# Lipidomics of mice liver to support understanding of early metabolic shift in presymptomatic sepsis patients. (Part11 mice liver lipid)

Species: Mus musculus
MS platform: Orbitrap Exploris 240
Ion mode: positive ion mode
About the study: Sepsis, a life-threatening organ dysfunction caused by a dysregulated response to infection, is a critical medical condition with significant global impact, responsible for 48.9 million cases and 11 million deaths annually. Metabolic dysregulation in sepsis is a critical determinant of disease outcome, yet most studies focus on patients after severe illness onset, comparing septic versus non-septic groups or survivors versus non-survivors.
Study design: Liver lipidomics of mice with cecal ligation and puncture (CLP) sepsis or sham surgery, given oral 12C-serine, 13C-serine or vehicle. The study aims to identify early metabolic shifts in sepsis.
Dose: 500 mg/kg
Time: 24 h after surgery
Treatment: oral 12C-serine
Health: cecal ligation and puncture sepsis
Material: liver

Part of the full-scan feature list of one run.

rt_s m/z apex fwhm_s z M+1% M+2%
948 992.728 2.4e5 7 - - -
948 750.553 2.4e5 7 - - -
948 741.680 2.1e5 9 - - -
948 701.525 1.9e5 20 - - -
948 724.041 1.8e5 7 - - -
948 598.453 1.5e5 5 - - -
949 1000.833 5.0e5 4 1 70 -
949 993.724 2.4e5 7 - - -
949 751.555 2.4e5 7 - - -
949 803.589 1.8e5 13 - - -
949 944.770 1.7e6 5 1 76 -
949 970.786 1.1e6 4 1 64 -
949 949.729 6.6e5 4 1 57 -
949 885.767 5.0e5 6 - - -
949 975.741 4.6e5 4 - - -
949 965.700 4.2e5 4 - - -
949 986.818 3.1e5 3 1 90 -
949 1026.848 2.9e5 4 - - -
949 998.813 2.6e5 3 - - -
949 473.378 1.7e5 6 - - -
949 869.146 1.4e5 9 - - -
950 972.800 9.9e5 6 1 69 -
950 745.547 2.3e5 5 - - -
950 644.494 2.2e5 3 - - -
950 892.542 1.6e5 33 - - -
951 911.783 7.8e5 7 - - -
951 933.669 3.4e5 5 1 83 58
951 368.425 2.0e5 19 - - -
951 868.738 1.7e6 4 1 64 -
951 977.758 3.1e5 5 1 74 -
951 512.416 2.9e5 106 - - -
951 848.516 2.5e5 91 - - -
951 700.426 2.0e5 6 - - -
951 1028.862 2.0e5 5 - - -
952 203.086 7.5e5 9 - - -
952 989.282 6.7e5 4 2 173 -
952 754.691 2.9e5 7 - - -
952 283.175 2.9e5 20 - - -
952 432.280 2.0e5 32 - - -
952 607.459 2.0e5 7 - - -
953 910.784 4.9e5 5 - - -
953 759.567 3.7e5 6 - - -
953 304.300 3.2e5 166 - - -
953 752.561 2.5e5 13 - - -
953 811.102 2.5e5 7 - - -
953 227.450 2.4e5 10 - - -
953 665.499 2.4e5 10 - - -
953 558.422 2.1e5 38 - - -
953 217.692 1.7e5 5 - - -
953 708.721 1.4e5 6 - - -
953 739.549 4.3e5 4 - - -
953 960.687 4.0e5 7 1 73 -
953 959.685 3.0e5 6 - - -
953 484.384 2.8e5 30 - - -
953 764.894 2.4e5 5 - - -
953 895.699 2.3e5 7 - - -
953 600.468 2.2e5 7 - - -
953 223.064 1.7e5 20 - - -
954 966.845 5.9e5 7 1 73 -
954 908.770 4.5e5 3 - - -
954 807.727 3.6e5 5 - - -
954 986.701 2.9e5 4 - - -
954 476.307 1.9e5 22 - - -
955 726.642 4.3e5 6 1 56 -
955 971.721 2.7e5 3 - - -
955 672.410 2.2e5 9 - - -
955 836.955 2.2e5 5 - - -
955 636.478 1.8e5 15 - - -
955 961.798 3.6e5 3 - - -
955 780.707 2.9e5 7 - - -
955 701.526 2.6e5 5 - - -
955 770.708 2.5e5 11 - - -
955 836.768 2.3e5 5 - - -
955 805.495 1.6e5 5 - - -
956 832.739 1.3e6 5 1 69 26
956 806.723 5.7e5 7 - - -
956 778.914 2.8e5 3 - - -
956 993.729 2.6e5 6 1 68 -
956 495.930 2.1e5 3 - - -
956 495.428 1.7e5 3 - - -
957 889.804 4.0e5 5 - - -
957 272.945 2.0e5 18 - - -
957 740.220 2.0e5 3 - - -
957 662.498 1.7e5 11 - - -
957 837.694 5.0e5 5 1 53 -
957 853.668 2.2e5 3 1 75 -
957 616.463 2.1e5 11 - - -
957 741.654 1.7e5 7 - - -
957 1028.863 1.7e5 7 1 85 -
957 432.280 1.6e5 9 - - -
958 898.166 1.6e5 5 - - -
958 238.099 1.4e5 9 - - -
958 868.644 1.4e5 4 - - -
959 863.710 1.1e6 5 1 55 18
959 915.819 6.6e5 6 - - -
959 721.553 1.1e6 9 1 47 16
959 879.684 5.8e5 5 1 62 27
959 978.765 2.0e5 9 - - -
960 884.770 1.6e6 5 1 63 -
960 889.725 8.9e5 5 1 60 17
960 1026.293 6.3e5 3 2 166 -
960 905.698 5.6e5 4 1 50 -
960 226.952 4.4e5 54 - - -
960 216.923 2.4e5 12 - - -
960 278.893 2.1e5 11 - - -
962 953.757 1.5e6 5 1 61 23
962 969.730 1.1e6 5 1 67 34
962 908.769 3.3e5 4 1 65 -
962 1351.373 1.9e5 3 1 121 -
962 1004.864 1.3e6 5 1 62 29
962 991.851 3.8e5 9 1 57 -
962 937.799 3.1e5 3 - - -
962 1030.879 2.8e5 4 1 62 -
962 979.774 2.4e5 7 - - -
963 799.678 8.6e5 4 1 57 -
963 768.708 7.5e5 6 1 48 -
963 824.769 6.1e5 5 1 45 -
963 836.770 5.0e5 4 1 43 -
963 815.652 3.5e5 4 1 62 -
963 910.785 3.3e5 5 - - -
964 850.780 1.1e6 7 1 60 -
964 684.204 2.0e5 3 - - -
964 861.769 3.7e5 5 - - -
964 998.816 2.9e5 3 1 91 -
965 721.578 2.5e5 5 - - -
965 426.343 2.4e5 32 - - -
965 245.100 2.3e5 11 - - -
965 220.935 2.2e5 13 - - -
965 214.090 1.6e5 7 - - -
966 909.669 3.6e5 3 - - -
966 848.515 2.1e5 12 - - -
966 887.784 7.2e5 7 - - -
966 570.458 4.0e5 21 - - -
966 847.652 3.9e5 3 - - -
967 975.820 5.8e5 13 - - -
967 700.596 3.7e5 17 - - -
967 614.483 2.6e5 36 - - -
968 1063.802 1.4e6 4 2 102 -
968 886.785 7.6e5 5 - - -
968 242.121 3.3e5 110 - - -
968 424.363 3.2e5 12 - - -
968 203.086 1.5e6 5 - - -
968 873.884 1.1e6 3 - - -
968 873.863 1.0e6 3 - - -
968 935.684 7.6e5 5 1 82 51
968 962.702 7.3e5 5 1 97 -
968 227.451 4.5e5 5 - - -
968 274.274 3.7e5 9 - - -
968 218.446 3.1e5 3 - - -
968 468.390 3.0e5 80 - - -
968 371.101 2.4e5 9 - - -
969 913.798 1.1e6 5 - - -
969 983.882 5.6e5 5 - - -
969 939.695 4.8e5 5 - - -
969 218.195 4.5e5 3 - - -
969 783.727 4.5e5 6 - - -
969 440.358 2.6e5 25 - - -
970 968.862 7.9e5 5 - - -
970 782.576 3.6e5 5 - - -
970 528.411 3.0e5 33 - - -
970 972.732 5.2e5 5 - - -
971 938.818 7.5e5 4 - - -
971 716.523 1.9e5 5 - - -
972 966.846 1.6e6 5 1 48 -
972 901.726 1.6e6 3 1 45 -
972 782.723 5.4e5 9 - - -
972 810.597 4.1e5 2 - - -
972 838.785 3.7e5 6 - - -
972 757.692 2.7e5 13 - - -
972 787.677 2.3e5 5 - - -
972 953.758 1.3e6 5 1 57 -
972 917.700 8.8e5 3 1 68 -
972 969.731 8.1e5 4 1 76 -
972 1005.868 7.9e5 5 - - -
972 990.848 5.8e5 4 1 90 -
972 808.739 5.0e5 7 1 58 -
972 220.935 1.8e5 12 - - -
972 1426.389 1.8e5 3 - - -
972 602.448 1.7e5 5 - - -
972 740.221 1.6e5 10 3 89 -
972 759.231 1.5e5 4 - - -
973 721.579 3.8e5 13 - - -
973 995.741 1.9e5 4 1 51 -
973 979.775 1.8e5 5 - - -
973 223.064 1.5e5 11 - - -
974 1100.812 7.8e5 4 2 122 -
974 709.516 1.8e5 6 - - -
974 728.659 1.5e5 11 - - -
974 839.709 5.9e5 6 1 59 -
974 891.819 4.3e5 5 1 28 -
974 855.684 3.0e5 5 1 64 -
974 1100.312 2.8e5 3 - - -
974 813.693 2.0e5 7 1 73 -
976 865.725 1.7e6 4 1 54 18
976 917.836 9.1e5 5 1 34 8
976 881.699 9.0e5 4 1 67 24
976 705.582 4.0e5 15 1 43 -
976 891.741 8.9e5 5 1 68 22
976 943.851 6.5e5 5 - - -
976 907.715 5.6e5 5 1 68 28
976 226.951 4.3e5 13 - - -
977 971.746 1.0e6 5 1 65 -
978 955.772 1.3e6 5 1 65 21
978 1006.879 1.1e6 5 1 73 27
978 977.836 5.4e5 5 - - -
978 992.863 5.1e5 5 1 60 35
978 981.790 2.9e5 5 1 65 -
978 1032.895 2.5e5 5 1 73 39
978 997.760 2.2e5 5 1 67 27
978 930.760 1.7e6 10 1 41 9
978 946.732 1.2e6 11 - - -
978 912.801 2.8e5 7 - - -
979 216.923 2.4e5 12 - - -
979 917.758 1.6e5 4 1 62 -
980 940.833 1.2e6 5 - - -
980 685.436 2.2e5 11 - - -
980 245.100 1.6e5 11 - - -
980 496.421 2.2e5 11 - - -
980 278.893 2.2e5 12 - - -
980 394.353 1.4e5 11 - - -
981 833.747 5.9e5 3 - - -
981 870.832 5.6e5 3 - - -
981 1137.321 3.0e5 3 2 168 -
981 764.570 2.5e5 4 - - -
981 556.442 2.2e5 289 - - -
981 913.893 2.1e5 3 1 61 -
981 892.543 1.6e5 11 - - -
981 730.535 1.5e5 7 - - -
981 745.548 1.4e5 6 - - -
982 828.791 1.6e6 4 - - -
982 843.684 8.9e5 4 1 65 -
982 884.854 7.4e5 3 - - -
982 856.817 7.3e5 4 - - -
982 855.812 6.2e5 3 - - -
982 801.693 4.3e5 5 1 63 -
982 899.875 3.1e5 3 1 51 -
982 902.741 2.0e5 3 - - -
982 776.572 1.8e5 4 - - -
982 817.668 1.8e5 3 - - -
982 864.801 1.2e6 4 1 73 -
982 852.796 8.1e5 6 1 53 -
982 762.561 2.7e5 4 - - -
982 701.524 2.4e5 3 - - -
982 396.332 2.0e5 7 - - -
983 796.739 1.7e6 5 1 52 -
983 889.801 6.0e5 7 - - -
983 548.504 3.5e5 21 - - -
984 938.704 6.5e5 5 1 80 -
984 772.565 4.7e5 5 - - -
984 722.528 4.6e5 7 1 68 -
984 720.541 3.1e5 5 3 84 -
984 388.254 2.8e5 9 - - -
984 947.730 1.3e6 4 1 46 -
984 937.699 6.6e5 5 - - -
984 888.801 5.4e5 5 - - -
984 708.513 4.0e5 15 - - -
984 432.280 3.2e5 6 - - -
984 716.437 2.1e5 15 - - -
984 533.280 1.9e5 30 - - -
985 203.086 1.3e6 4 - - -
985 218.699 4.1e5 3 - - -
985 790.582 4.0e5 6 - - -
985 681.485 3.8e5 5 - - -
985 963.710 3.6e5 3 - - -
985 710.394 3.2e5 9 - - -
985 227.448 2.6e5 5 - - -
985 424.897 2.4e5 16 - - -
985 644.494 1.9e5 9 - - -
986 964.716 7.5e5 5 1 82 -
986 973.744 4.0e5 5 - - -
986 753.061 3.7e5 5 - - -
986 484.384 3.6e5 13 - - -
986 452.395 2.5e5 37 - - -
986 915.814 7.3e5 7 - - -
986 970.877 4.9e5 4 - - -
986 570.457 4.0e5 14 - - -
987 954.845 5.7e5 8 - - -
987 969.867 4.8e5 4 - - -
988 982.880 1.3e6 5 1 73 -
988 931.774 1.3e6 6 1 71 28
988 1174.830 3.4e5 3 2 177 -
988 558.422 1.9e5 273 - - -
988 709.516 1.9e5 9 - - -
988 728.658 1.4e5 8 - - -
988 948.750 4.7e5 6 - - -
988 866.815 3.8e5 14 - - -
989 278.893 2.1e5 109 - - -
989 1006.879 1.8e5 5 1 75 -
989 224.128 1.5e5 53 - - -
989 976.831 1.4e5 3 1 83 -
990 955.774 2.0e5 4 1 71 -
990 971.748 1.8e5 4 - - -
990 706.586 1.6e5 15 - - -
990 929.761 1.4e5 4 - - -
990 831.684 1.8e5 7 1 58 -
991 810.755 5.8e5 11 1 55 17
991 815.710 3.7e5 7 1 54 -
991 867.820 2.2e5 8 - - -
992 862.786 9.6e5 5 1 67 -
992 867.741 6.5e5 5 1 59 17
992 836.770 4.9e5 6 1 60 -
992 1008.894 3.3e5 6 1 74 36
992 883.715 3.2e5 5 1 68 29
992 705.583 3.0e5 12 - - -
992 841.726 3.0e5 7 1 61 -
992 980.861 2.1e5 7 1 63 -
992 893.834 1.8e5 5 - - -
992 857.699 1.5e5 5 1 61 -
992 953.836 4.7e5 6 - - -
992 957.788 4.1e5 6 1 69 31
992 978.848 2.3e5 6 1 67 -
992 974.765 2.1e5 5 - - -
993 888.802 8.5e5 5 1 62 -
993 893.757 4.7e5 5 1 74 21
993 909.730 3.1e5 5 1 72 27
994 914.817 2.4e5 5 - - -
998 220.935 1.8e5 107 - - -
999 840.126 2.6e5 5 - - -
999 778.913 2.3e5 2 - - -
999 781.582 2.3e5 5 - - -
999 724.536 2.2e5 6 - - -
999 943.844 1.8e5 7 - - -
1000 871.715 1.5e6 5 1 65 24
1000 731.534 2.8e5 4 1 66 -
1000 752.562 2.8e5 8 1 69 61
1000 891.816 2.2e5 5 - - -
1000 1248.851 2.1e5 3 2 156 -
1000 514.395 2.0e5 47 - - -
1000 600.469 2.0e5 17 - - -
1000 662.497 1.9e5 5 - - -
1000 743.544 1.8e5 7 - - -
1000 1034.678 1.8e5 5 - - -
1000 658.511 1.8e5 21 - - -
1000 1006.720 1.8e5 16 - - -
1000 966.731 1.8e5 4 - - -
1000 748.545 1.7e5 5 - - -
1000 789.576 1.7e5 7 - - -
1000 798.263 1.7e5 7 3 84 -
1000 598.453 1.7e5 7 - - -
1000 791.584 1.6e5 6 - - -
1000 665.500 1.6e5 9 2 78 -
1000 817.608 1.6e5 6 - - -
1000 926.688 1.6e5 5 - - -
1000 660.489 1.6e5 23 - - -
1000 704.516 1.5e5 8 - - -
1000 638.656 1.5e5 7 - - -
1000 824.770 1.7e6 5 1 59 27
1000 202.078 1.3e6 5 1 11 -
1000 880.831 1.3e6 5 1 42 12
1000 829.725 6.4e5 5 1 66 18
1000 810.602 2.6e5 5 1 74 -
1000 203.086 2.4e5 5 - - -
1000 440.358 2.4e5 272 - - -
1000 643.484 2.3e5 5 - - -
1000 540.447 2.1e5 44 - - -
1000 939.713 1.8e5 3 - - -
1000 426.343 1.6e5 272 - - -
1000 702.536 1.4e5 8 - - -
1001 949.756 5.8e5 6 1 53 27
1001 917.827 4.0e5 5 - - -
1001 866.817 3.6e5 5 1 84 -
1001 845.700 3.6e5 6 1 47 -
1001 778.578 2.4e5 6 - - -
1001 759.898 2.1e5 6 - - -
1001 701.192 2.1e5 7 - - -
1001 967.736 1.9e5 3 - - -
1001 356.909 1.8e5 58 - - -
1001 223.064 1.5e5 36 - - -
1001 716.521 1.5e5 8 - - -
1002 984.895 1.0e6 4 1 68 32
1002 933.790 7.3e5 5 1 86 34
1002 970.880 4.2e5 4 1 77 -
1002 745.547 2.3e5 6 - - -
1002 214.089 1.7e5 276 - - -
1002 992.742 1.7e5 13 1 65 -
1002 796.583 1.5e5 8 - - -
1002 543.841 1.5e5 3 - - -
1003 572.437 1.5e5 274 - - -
1004 1285.860 1.6e5 3 2 166 -
1008 843.742 2.2e5 7 1 60 22
1009 890.816 2.4e5 7 - - -
1010 838.786 3.3e5 9 1 59 19
1010 895.853 2.2e5 7 1 40 -
1010 946.880 2.1e5 5 - - -
1010 864.800 1.9e5 7 1 60 -
1010 272.944 1.5e5 104 - - -
1011 675.678 1.1e6 3 1 50 12
1011 680.634 8.0e5 4 1 45 12
1011 1354.251 5.9e5 5 1 102 62
1011 1337.266 3.6e5 5 - - -
1011 1332.318 3.0e5 3 - - -
1011 1026.995 1.9e5 3 1 73 -
1011 1316.295 1.4e5 3 1 109 -
1012 757.692 2.7e5 7 - - -
1012 696.608 3.7e5 5 1 51 -
1015 1360.377 1.6e5 3 2 139 -
1016 986.911 2.2e5 5 1 73 33
1016 904.833 1.0e6 5 1 62 29
1016 960.895 5.5e5 5 1 65 26
1016 909.788 5.5e5 5 1 67 21
